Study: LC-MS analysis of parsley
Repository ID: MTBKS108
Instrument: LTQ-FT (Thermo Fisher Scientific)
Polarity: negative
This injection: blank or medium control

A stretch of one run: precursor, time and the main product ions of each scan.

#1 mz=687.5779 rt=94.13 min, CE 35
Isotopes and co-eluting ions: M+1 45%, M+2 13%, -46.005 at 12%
strong (>30%): 641.648
medium (5-30%): 669.050 670.971
weak (<5%): 267.026 311.200 377.410 381.354 433.127 459.725 593.521 597.080 612.719 619.357 627.282 633.523 651.184 653.319 665.718 667.225 669.747 671.815

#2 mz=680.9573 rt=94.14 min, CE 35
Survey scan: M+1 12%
strong (>30%): 381.221 634.407 662.519 663.598
medium (5-30%): 251.222 281.054 331.188 353.166 481.054 503.686 543.742 550.874 590.431 606.305 609.398 612.053 622.467 623.133 636.407 637.944 653.994 664.291

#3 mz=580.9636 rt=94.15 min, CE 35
strong (>30%): 521.247 535.062 536.269 537.261 562.493 563.413
medium (5-30%): 230.989 269.104 281.086 309.385 312.273 339.253 381.174 419.269 449.516 493.297 508.424 512.787 518.554 519.366 520.520 523.565

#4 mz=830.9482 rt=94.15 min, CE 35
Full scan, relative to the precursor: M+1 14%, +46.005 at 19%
strong (>30%): 280.870 391.100 531.083 551.646 553.311 577.554 762.209 770.540 773.581 784.512 793.800 812.028
medium (5-30%): 360.000 381.134 427.314 430.907 480.932 634.265 643.214 702.992 708.962 712.071

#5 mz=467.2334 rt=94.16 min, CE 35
strong (>30%): 449.297
medium (5-30%): 450.321
weak (<5%): 379.234 409.400 421.261 423.428 431.388 451.329 452.090

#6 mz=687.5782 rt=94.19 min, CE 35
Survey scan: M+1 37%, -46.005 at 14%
strong (>30%): 641.628
medium (5-30%): 643.247 669.641
weak (<5%): 313.265 379.056 425.340 434.138 615.668 626.102 629.070 651.389 666.894 668.997 670.935

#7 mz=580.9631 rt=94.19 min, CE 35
strong (>30%): 280.995 381.045 536.292 537.332 562.533 563.634
medium (5-30%): 251.311 285.258 327.143 331.188 353.298 423.761 427.312 507.371 509.782 512.762 518.339 519.459 520.780 534.441 553.751 570.899

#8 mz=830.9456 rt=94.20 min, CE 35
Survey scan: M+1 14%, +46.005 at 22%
strong (>30%): 280.821 380.880 542.243 575.426 660.753 667.780 681.059 710.446 726.972 738.394 762.494 787.566 813.535 815.677
medium (5-30%): 428.332 450.144 594.971 716.070 748.025 771.939 784.507 812.779

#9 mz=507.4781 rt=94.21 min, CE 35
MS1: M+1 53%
strong (>30%): 279.254 463.441 489.350
medium (5-30%): 203.107 275.137 347.098 412.191 415.153 419.791 435.383 439.196 445.490 461.061 461.850 462.781 465.467 467.059 471.480 475.310 487.087 490.409 491.184

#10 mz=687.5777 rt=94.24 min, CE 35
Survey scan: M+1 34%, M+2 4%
strong (>30%): 641.607
medium (5-30%): 627.438
weak (<5%): 432.871 437.328 441.161 470.971 557.390 613.217 629.559 637.326 643.159 655.185 666.931 668.187 669.137 669.756 671.289

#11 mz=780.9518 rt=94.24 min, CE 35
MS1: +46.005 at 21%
strong (>30%): 762.590
medium (5-30%): 331.174 381.217 385.218 524.262 530.915 629.179 651.601 716.215 719.486 723.134 735.226 744.483 746.525 760.940 763.514
weak (<5%): 281.034 590.081 611.292 712.039 721.043 748.672

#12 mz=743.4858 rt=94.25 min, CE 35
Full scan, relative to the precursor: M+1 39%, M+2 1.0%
strong (>30%): 508.423 509.312 681.046
medium (5-30%): 255.265 277.237 279.206 415.371 507.250 701.645 725.023 727.324
weak (<5%): 280.206 412.483 414.478 417.262 483.707 685.737 687.970 698.980 699.852 703.527 709.347

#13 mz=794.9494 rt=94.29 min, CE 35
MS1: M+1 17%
strong (>30%): 730.910
medium (5-30%): 748.591 750.823
weak (<5%): 464.403 538.381 549.451 616.035 709.866 736.360 774.909 776.725

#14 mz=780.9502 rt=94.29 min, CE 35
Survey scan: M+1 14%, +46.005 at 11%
strong (>30%): 762.700
medium (5-30%): 330.996 505.327 534.740 576.534 614.966 631.027 632.083 635.681 676.894 697.655 720.745 730.415 734.184 736.609 760.959 763.528 773.205
weak (<5%): 431.179 549.530 665.710 749.053

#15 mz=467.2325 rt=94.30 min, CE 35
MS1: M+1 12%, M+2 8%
strong (>30%): 449.328
medium (5-30%): 423.445 450.273
weak (<5%): 405.228 407.198 421.452 431.216 448.001 451.064

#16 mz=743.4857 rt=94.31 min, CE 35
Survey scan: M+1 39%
strong (>30%): 508.322 680.922
medium (5-30%): 279.236 507.318 509.403 726.921
weak (<5%): 256.171 277.262 355.143 412.328 413.305 414.333 415.207 466.728 485.282 529.493 615.306 684.356 701.000 701.758 709.547 725.188

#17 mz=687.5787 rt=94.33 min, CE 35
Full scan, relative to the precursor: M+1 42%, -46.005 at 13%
strong (>30%): 642.785
medium (5-30%): 462.246 627.451 641.975 644.091 672.445 673.414
weak (<5%): 300.206 364.697 455.078 536.966 558.349 573.293 581.192 606.589 608.450 610.516 626.566 648.128 651.821 670.378 671.467

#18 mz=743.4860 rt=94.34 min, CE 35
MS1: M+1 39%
strong (>30%): 507.595 508.322 509.315 680.908
medium (5-30%): 256.305 279.117 681.633 725.061 727.178 728.593
weak (<5%): 253.304 413.386 415.323 437.334 467.454 476.502 489.186 542.726 659.984 678.012 699.311 717.230

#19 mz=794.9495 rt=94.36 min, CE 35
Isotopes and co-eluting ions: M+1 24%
strong (>30%): 731.040
medium (5-30%): 748.492 776.336
weak (<5%): 501.277 538.228 704.472 734.378 749.208 750.502 774.854

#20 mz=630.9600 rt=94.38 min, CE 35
strong (>30%): 281.050 381.076 584.163 585.961 610.961 612.366 613.271
medium (5-30%): 331.220 410.194 489.331 530.423 541.294 555.941 567.640 571.807 583.195 584.892 588.186 589.629 594.627 602.493 615.446

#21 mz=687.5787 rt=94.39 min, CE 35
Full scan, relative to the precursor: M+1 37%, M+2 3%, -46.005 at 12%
strong (>30%): 642.723
medium (5-30%): 668.967 670.165 670.832
weak (<5%): 216.909 406.014 428.211 480.744 488.414 500.310 537.009 578.307 590.213 604.026 605.331 612.374 620.551 623.079 626.231 645.653 667.533 673.494

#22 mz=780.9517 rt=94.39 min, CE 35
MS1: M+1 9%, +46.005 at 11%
strong (>30%): 736.772 762.590
medium (5-30%): 280.969 319.278 454.469 531.221 563.707 580.844 636.297 638.877 664.668 690.514 708.876 712.095 724.575 725.513 734.314 741.262 744.551 763.471
weak (<5%): 693.439 718.156

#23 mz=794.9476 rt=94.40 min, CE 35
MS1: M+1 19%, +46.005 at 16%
strong (>30%): 730.987
medium (5-30%): 748.533
weak (<5%): 464.376 538.113 539.298 638.357 710.373 750.308 759.592 774.764 776.745 777.653

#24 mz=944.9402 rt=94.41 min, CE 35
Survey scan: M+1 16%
strong (>30%): 881.019
medium (5-30%): 515.357 841.680 876.306 924.997
weak (<5%): 339.372 486.314 587.858 613.440 614.222 631.969 725.005 816.352 883.199 900.533 922.534

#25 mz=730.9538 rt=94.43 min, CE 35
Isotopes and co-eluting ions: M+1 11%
strong (>30%): 241.277 281.018 319.172 331.131 369.295 381.052 431.086 481.030 497.519 531.281 669.646 670.503 684.500 686.882 687.898 712.211 713.391 714.576 715.446
medium (5-30%): 419.181 514.552 668.475

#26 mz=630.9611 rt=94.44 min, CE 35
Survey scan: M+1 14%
strong (>30%): 281.235 331.030 369.057 371.157 380.893 465.923 480.952 491.362 513.858 539.063 548.167 563.461 585.568 587.356 612.384
medium (5-30%): 431.011 443.079 522.050 540.115 570.232 595.570 613.210

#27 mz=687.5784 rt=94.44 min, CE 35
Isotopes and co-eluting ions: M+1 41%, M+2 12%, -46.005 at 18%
strong (>30%): 642.714
medium (5-30%): 642.001 671.409
weak (<5%): 282.104 378.026 398.176 514.119 517.211 553.876 565.228 576.336 620.041 624.438 625.340 629.715 643.515 645.156 648.967 650.518 669.235 670.305 673.301

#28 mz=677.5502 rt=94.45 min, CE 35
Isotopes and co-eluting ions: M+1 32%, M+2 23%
strong (>30%): 477.354 615.721 631.510 633.933 659.283
medium (5-30%): 491.567 509.753 547.126 553.513 583.387 589.643 593.118 609.183 611.257 613.108 617.472 619.589 633.158 637.016 641.626 656.981 660.300

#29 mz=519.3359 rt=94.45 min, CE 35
strong (>30%): 475.403 501.423 502.433 503.388
medium (5-30%): 264.924 463.363 476.332 504.460
weak (<5%): 266.110 391.149 434.282 439.193 445.477 451.032 456.941 459.226 461.498 473.192 479.076 490.217 499.143 500.380

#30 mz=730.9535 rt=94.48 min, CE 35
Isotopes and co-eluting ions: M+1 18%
strong (>30%): 268.965 281.146 331.014 381.134 418.991 684.340 685.362 712.353 713.197
medium (5-30%): 218.986 241.245 431.072 435.183 443.157 475.278 479.959 489.319 505.283 537.110 676.511 713.874 715.259

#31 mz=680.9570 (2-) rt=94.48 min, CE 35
strong (>30%): 634.600 661.297 662.566 663.631
medium (5-30%): 263.294 280.994 311.625 325.188 369.055 381.011 431.612 481.116 494.378 520.699 530.921 534.085 619.877 621.043 636.647 645.289 657.630 659.895

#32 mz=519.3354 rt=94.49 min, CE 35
strong (>30%): 475.401 501.376 502.491
medium (5-30%): 265.113 476.464 503.419 504.261
weak (<5%): 182.000 223.096 263.140 266.149 281.165 292.926 355.125 457.239 461.272 463.334 465.486 473.302 477.507 480.009 483.464

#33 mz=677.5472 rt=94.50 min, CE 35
strong (>30%): 615.685 631.308 633.184 657.074 659.012 659.719
medium (5-30%): 255.148 367.165 421.397 441.306 507.939 545.350 549.545 587.602 591.526 594.356 600.704 629.173 634.010 637.117 641.199 643.254

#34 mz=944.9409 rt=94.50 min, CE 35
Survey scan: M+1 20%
strong (>30%): 880.838
medium (5-30%): 900.556 925.225 926.543
weak (<5%): 311.198 367.262 469.526 531.292 610.523 612.570 648.430 725.041 801.419 821.299 824.520 841.090 844.738 901.714 914.267 924.578 927.448 939.125

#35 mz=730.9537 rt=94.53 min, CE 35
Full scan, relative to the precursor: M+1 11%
strong (>30%): 219.020 269.221 281.031 331.063 381.156 530.794 580.929 669.878 684.382 712.461 713.159 713.778
medium (5-30%): 318.983 325.259 431.170 451.438 645.207 657.682 661.763 665.819 685.402 710.922

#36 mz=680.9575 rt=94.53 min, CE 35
strong (>30%): 281.173 368.905 387.453 419.016 612.660 637.143 662.707 663.542
medium (5-30%): 213.999 268.988 331.028 427.140 445.354 493.302 531.240 592.525 603.526 618.893 619.707 621.388 623.155 644.403

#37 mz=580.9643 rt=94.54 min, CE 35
strong (>30%): 281.106 518.756 536.312 537.484 562.325 563.293
medium (5-30%): 330.383 331.205 380.705 381.325 460.168 467.555 479.481 491.552 513.256 519.586 520.876 521.526 523.503 534.361 545.489 561.203

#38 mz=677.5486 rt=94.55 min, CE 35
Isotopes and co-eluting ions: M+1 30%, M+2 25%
strong (>30%): 615.909 659.590
medium (5-30%): 379.242 393.058 421.439 453.286 491.458 549.442 573.132 593.158 608.685 612.452 615.290 617.411 619.680 631.897 632.687 637.052 639.917 643.454 656.930
weak (<5%): 648.766

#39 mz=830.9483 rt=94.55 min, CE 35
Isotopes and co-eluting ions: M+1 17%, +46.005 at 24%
strong (>30%): 281.132 331.191 391.225 413.382 447.285 575.458 577.476 606.779 630.938 675.898 714.318 727.090 762.665 770.541 786.216 787.285 812.485 813.269 815.546
medium (5-30%): 298.037 468.996 604.408

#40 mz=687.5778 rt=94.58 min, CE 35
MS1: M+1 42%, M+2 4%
strong (>30%): 641.674
medium (5-30%): 669.252
weak (<5%): 281.206 369.394 406.133 466.937 481.343 569.572 597.172 619.711 623.743 643.585 651.672 655.425

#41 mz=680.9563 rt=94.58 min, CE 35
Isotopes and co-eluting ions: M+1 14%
strong (>30%): 431.135 481.132 604.889 616.368 621.119 635.629 637.582 662.787 663.520
medium (5-30%): 319.090 331.024 430.276 502.742 511.692 521.353 580.511 591.082 596.438 636.718 643.154 644.218 664.143

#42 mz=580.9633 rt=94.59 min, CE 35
strong (>30%): 537.409 562.441 563.518
medium (5-30%): 281.098 330.976 381.274 410.233 461.104 468.279 507.500 512.386 518.685 519.555 521.496 522.589 523.404 525.556 535.658 536.620 543.437 545.341 561.293

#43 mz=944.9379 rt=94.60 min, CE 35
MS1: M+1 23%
strong (>30%): 880.914
medium (5-30%): 830.370 851.013 865.299 924.855 926.622
weak (<5%): 419.225 430.267 516.455 531.051 535.352 612.981 686.679 691.323 694.498 810.831 827.719 855.037 866.821 884.549 901.133 918.045

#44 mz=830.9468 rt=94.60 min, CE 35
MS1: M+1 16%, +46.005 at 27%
strong (>30%): 281.173 331.198 369.194 474.283 481.039 530.600 553.328 569.123 571.552 574.282 575.702 631.267 637.318 638.823 727.094 741.974 746.775 766.710 770.682 776.755 812.604 830.938

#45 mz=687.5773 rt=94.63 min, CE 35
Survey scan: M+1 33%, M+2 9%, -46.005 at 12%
strong (>30%): 641.584
medium (5-30%): 669.437
weak (<5%): 255.152 314.943 356.416 433.803 465.547 575.006 579.596 584.334 599.702 617.178 619.397 627.391 628.030 643.111 649.904 650.976 663.027 670.584 671.507 677.023

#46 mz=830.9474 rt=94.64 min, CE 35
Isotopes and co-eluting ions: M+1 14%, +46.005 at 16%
strong (>30%): 281.055 380.939 391.308 500.154 553.336 575.524 696.832 750.511 770.315 776.519 782.890 784.118 790.893 812.751
medium (5-30%): 365.405 431.443 531.177 581.131 711.995 727.070 731.296 815.570

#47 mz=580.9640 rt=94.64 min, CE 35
strong (>30%): 519.536 536.307 537.503 563.366
medium (5-30%): 281.020 331.157 381.143 452.757 479.704 492.112 495.431 512.773 518.457 521.468 535.037 541.077 544.774 545.648 546.349 551.167 552.389 562.110

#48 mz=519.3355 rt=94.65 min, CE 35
strong (>30%): 501.348 503.375
medium (5-30%): 265.157 475.520 476.394 502.476 504.494
weak (<5%): 209.042 266.275 371.150 431.217 447.523 451.331 459.539 461.367 463.157 473.184 474.898 477.525 478.573 499.046 511.035

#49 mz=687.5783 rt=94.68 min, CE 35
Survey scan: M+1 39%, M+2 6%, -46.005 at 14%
strong (>30%): 641.759
medium (5-30%): 641.104 669.302
weak (<5%): 336.028 363.368 397.422 512.499 563.317 587.013 599.608 611.522 613.089 619.460 627.450 631.568 635.169 643.521 647.878 649.247 651.435 671.508 685.469

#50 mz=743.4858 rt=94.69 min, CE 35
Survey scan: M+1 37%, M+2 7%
strong (>30%): 507.334 509.273 681.067
medium (5-30%): 255.098 279.301 414.433 415.360 508.408 724.879 726.643 727.746
weak (<5%): 281.254 359.205 413.248 466.360 488.294 490.181 543.544 663.545 685.230 711.266 728.761

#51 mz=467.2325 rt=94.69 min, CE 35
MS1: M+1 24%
strong (>30%): 449.309
medium (5-30%): 450.338
weak (<5%): 404.697 431.479 447.237 451.240

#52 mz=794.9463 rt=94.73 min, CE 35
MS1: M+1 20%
strong (>30%): 731.030
medium (5-30%): 748.401
weak (<5%): 539.546 545.287 573.073 710.176 733.217 749.327 750.938 754.965 757.874 774.843 777.616

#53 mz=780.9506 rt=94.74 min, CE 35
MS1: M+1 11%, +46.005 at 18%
strong (>30%): 762.450
medium (5-30%): 235.104 269.128 281.180 298.274 331.012 419.144 430.479 431.094 493.531 530.992 580.967 612.992 660.442 675.426 700.666 718.324 719.689 733.177 736.370 745.896 763.657

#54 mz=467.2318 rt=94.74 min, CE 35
strong (>30%): 449.300
medium (5-30%): 423.429 450.237
weak (<5%): 212.778 379.451 387.320 404.859 421.389 422.492 451.355

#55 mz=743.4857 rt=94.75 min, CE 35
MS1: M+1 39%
strong (>30%): 507.497 508.421 509.453 680.988
medium (5-30%): 255.172 279.302 699.710 725.127 727.570
weak (<5%): 341.212 414.391 415.182 484.431 488.312 555.209 640.937 676.947 701.044 701.751 713.103 726.401 736.561

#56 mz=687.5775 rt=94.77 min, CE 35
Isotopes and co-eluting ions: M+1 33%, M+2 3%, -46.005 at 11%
strong (>30%): 642.666
medium (5-30%): 630.542 641.503 670.341 671.464
weak (<5%): 279.252 304.106 337.110 353.105 354.203 398.171 415.349 453.427 519.363 574.136 600.482 602.304 628.633 650.969 667.936 669.119 672.397

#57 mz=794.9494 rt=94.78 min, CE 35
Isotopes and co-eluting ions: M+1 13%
strong (>30%): 730.973
medium (5-30%): 748.496
weak (<5%): 464.275 493.341 537.418 538.198 648.526 658.341 722.510 726.874 747.860 758.064 774.963 776.869 787.239

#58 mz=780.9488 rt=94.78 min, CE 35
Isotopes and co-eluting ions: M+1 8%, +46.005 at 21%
strong (>30%): 762.565
medium (5-30%): 281.148 313.230 381.028 429.037 481.426 539.468 664.629 666.487 719.659 720.919 734.422 736.650 737.378 745.264 761.120 764.073 766.004
weak (<5%): 395.338 530.824 693.550 718.343

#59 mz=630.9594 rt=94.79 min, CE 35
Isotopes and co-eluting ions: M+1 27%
strong (>30%): 281.081 331.061 381.043 430.997 491.170 586.924 594.256 612.634
medium (5-30%): 325.240 344.172 482.981 519.561 526.409 543.149 549.220 550.701 567.466 571.647 579.637 588.029 597.145 613.620

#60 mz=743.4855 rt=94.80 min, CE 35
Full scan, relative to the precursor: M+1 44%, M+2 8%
strong (>30%): 507.327 508.239 509.384 681.026
medium (5-30%): 255.320 277.325 280.107 413.395 414.302 725.008 727.381 729.587
weak (<5%): 278.186 415.339 443.233 483.507 506.325 687.272 698.850 699.596 701.315 701.989

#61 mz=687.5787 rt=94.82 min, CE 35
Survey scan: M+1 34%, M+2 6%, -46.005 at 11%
strong (>30%): 642.644
medium (5-30%): 644.323 670.921
weak (<5%): 281.824 360.249 400.478 428.154 461.088 497.504 537.077 600.949 615.794 633.578 634.325 641.304 652.528 660.829 667.858 668.906 670.247 672.368 673.174

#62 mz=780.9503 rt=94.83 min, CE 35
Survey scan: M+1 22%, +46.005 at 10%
strong (>30%): 736.809 762.581
medium (5-30%): 240.898 268.872 280.997 319.039 330.999 381.171 452.494 530.926 568.346 608.918 624.489 688.503 700.905 704.814 712.643 719.133 720.590 733.923 763.708 770.955

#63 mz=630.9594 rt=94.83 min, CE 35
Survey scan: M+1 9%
strong (>30%): 281.138 431.122 584.034 612.592 613.315
medium (5-30%): 268.974 279.324 318.910 380.904 457.196 464.925 499.438 516.096 547.789 569.473 571.410 584.868 587.438 588.695 589.552 596.614 611.144
